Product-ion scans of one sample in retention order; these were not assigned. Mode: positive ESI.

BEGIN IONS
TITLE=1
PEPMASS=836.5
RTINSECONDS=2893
139.4 34
143.1 39
184.1 72
208.0 37
208.0 43
268.3 37
283.2 32
341.3 40
354.3 31
450.3 35
455.2 35
497.2 29
555.4 33
649.5 29
651.5 29
651.7 33
694.4 34
715.6 65
723.7 53
744.7 35
762.6 47
771.0 30
774.5 38
805.6 50
812.3 31
833.6 34
834.6 33
836.5 100
END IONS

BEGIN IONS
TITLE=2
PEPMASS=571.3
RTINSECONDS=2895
144.1 39
385.3 32
390.6 30
391.0 29
416.6 40
434.7 33
437.3 28
456.8 39
463.8 33
466.9 32
474.9 27
475.4 27
478.2 38
493.8 28
510.5 30
510.8 31
516.2 47
517.0 41
524.3 34
535.2 32
545.7 38
547.5 36
548.2 39
550.3 30
554.3 28
561.7 34
571.3 100
571.4 45
END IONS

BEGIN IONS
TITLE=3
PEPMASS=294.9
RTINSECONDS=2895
118.9 38
140.0 31
158.9 100
178.9 31
200.9 34
206.9 46
213.3 34
219.9 34
223.4 40
232.7 31
233.5 33
235.9 41
237.4 36
240.3 34
240.4 41
242.5 37
242.9 34
251.9 38
252.9 40
258.0 33
259.0 44
264.9 39
269.6 46
269.9 44
270.9 42
271.9 33
272.9 39
281.9 32
END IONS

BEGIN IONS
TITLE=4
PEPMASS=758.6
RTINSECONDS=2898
167.1 39
184.1 100
185.1 40
257.2 29
267.3 32
372.9 25
428.9 39
469.2 25
566.8 28
568.7 36
572.5 26
573.5 34
588.2 33
603.2 31
608.4 25
636.3 40
643.7 38
658.8 29
663.7 32
663.9 33
683.7 39
699.8 29
707.7 46
720.6 27
723.7 26
755.1 28
755.5 30
758.6 39
END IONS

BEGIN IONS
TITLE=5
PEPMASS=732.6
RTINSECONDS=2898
48.5 25
173.1 36
184.0 24
184.1 100
185.1 34
313.3 30
482.7 42
486.0 32
491.6 39
514.7 25
549.5 22
552.2 37
610.2 27
612.9 27
618.1 30
619.1 55
635.3 26
650.8 24
661.2 31
663.5 34
665.8 21
681.4 22
698.7 46
723.6 27
728.4 21
729.5 26
730.5 25
732.5 29
END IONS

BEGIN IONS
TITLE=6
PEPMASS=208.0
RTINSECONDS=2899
95.0 23
103.0 21
103.6 21
105.0 21
107.0 18
107.9 19
121.0 24
126.0 19
147.0 20
149.8 20
157.0 55
157.9 22
165.0 21
167.0 25
175.0 31
176.0 18
177.0 23
185.0 100
185.4 21
187.2 21
191.4 25
193.5 22
194.0 19
195.5 21
196.5 19
197.0 23
200.0 19
206.0 19
END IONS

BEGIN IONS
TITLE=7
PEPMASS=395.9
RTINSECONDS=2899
68.9 41
89.0 40
179.0 42
269.1 47
278.9 42
296.9 40
300.1 52
314.9 40
330.1 40
336.9 51
337.4 41
339.2 45
347.8 53
350.7 52
351.6 53
354.9 66
355.6 45
355.9 43
356.9 41
359.9 50
360.9 46
367.9 44
373.3 49
373.8 47
376.9 44
377.9 100
378.9 40
395.9 57
END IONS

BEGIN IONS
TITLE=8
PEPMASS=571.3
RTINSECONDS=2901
155.0 45
194.1 44
313.3 38
320.9 38
376.4 44
385.3 38
389.3 38
420.0 45
423.8 36
444.0 39
453.8 36
456.2 55
465.2 46
470.3 40
475.8 35
483.0 38
487.8 68
504.7 49
505.9 41
508.1 34
514.6 44
517.8 38
526.0 54
538.0 38
545.2 44
551.3 50
570.9 38
571.3 100
END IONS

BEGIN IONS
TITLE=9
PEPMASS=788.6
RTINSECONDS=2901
93.1 31
125.0 29
144.7 33
163.7 38
184.1 100
185.1 33
186.1 34
218.9 27
310.3 22
354.3 22
600.5 24
626.3 34
638.2 36
649.5 21
674.8 26
693.7 29
707.8 24
714.2 45
736.6 28
747.1 22
784.6 38
786.0 23
786.5 22
786.6 47
786.6 32
788.5 41
788.6 47
788.7 24
END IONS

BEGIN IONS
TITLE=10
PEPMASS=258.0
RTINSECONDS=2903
73.3 33
77.2 38
102.3 36
128.9 35
143.0 38
186.9 36
192.9 38
193.0 36
195.9 33
198.9 57
199.9 33
200.9 36
212.9 37
214.9 74
215.0 49
216.9 74
217.4 100
217.9 43
218.9 78
230.9 45
231.7 37
234.9 88
235.0 48
236.0 47
236.1 33
238.4 36
253.0 36
258.0 33
END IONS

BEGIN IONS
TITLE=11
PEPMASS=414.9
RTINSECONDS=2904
144.1 46
257.0 62
269.5 51
305.7 44
310.8 45
331.6 50
335.9 54
343.9 44
352.2 44
352.9 44
362.9 42
363.7 46
367.2 55
368.3 56
371.3 91
371.8 100
371.9 53
373.9 43
374.5 42
376.9 46
380.3 47
380.7 55
383.9 43
389.8 54
393.6 49
394.4 55
401.5 44
410.9 46
END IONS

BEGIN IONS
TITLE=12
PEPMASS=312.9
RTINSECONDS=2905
155.7 26
160.1 30
205.4 28
208.9 25
222.9 24
233.9 24
248.4 23
248.9 23
248.9 26
252.9 23
258.9 37
260.9 24
261.4 24
262.4 27
263.9 25
265.9 23
267.4 26
269.9 27
269.9 40
270.9 38
276.9 93
281.4 29
281.9 25
286.6 24
287.0 28
291.9 48
294.9 100
312.9 53
END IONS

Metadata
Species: Mus musculus
Mass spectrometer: maXis
This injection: material: intestine
Data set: Autism MIA mouse model 20140808
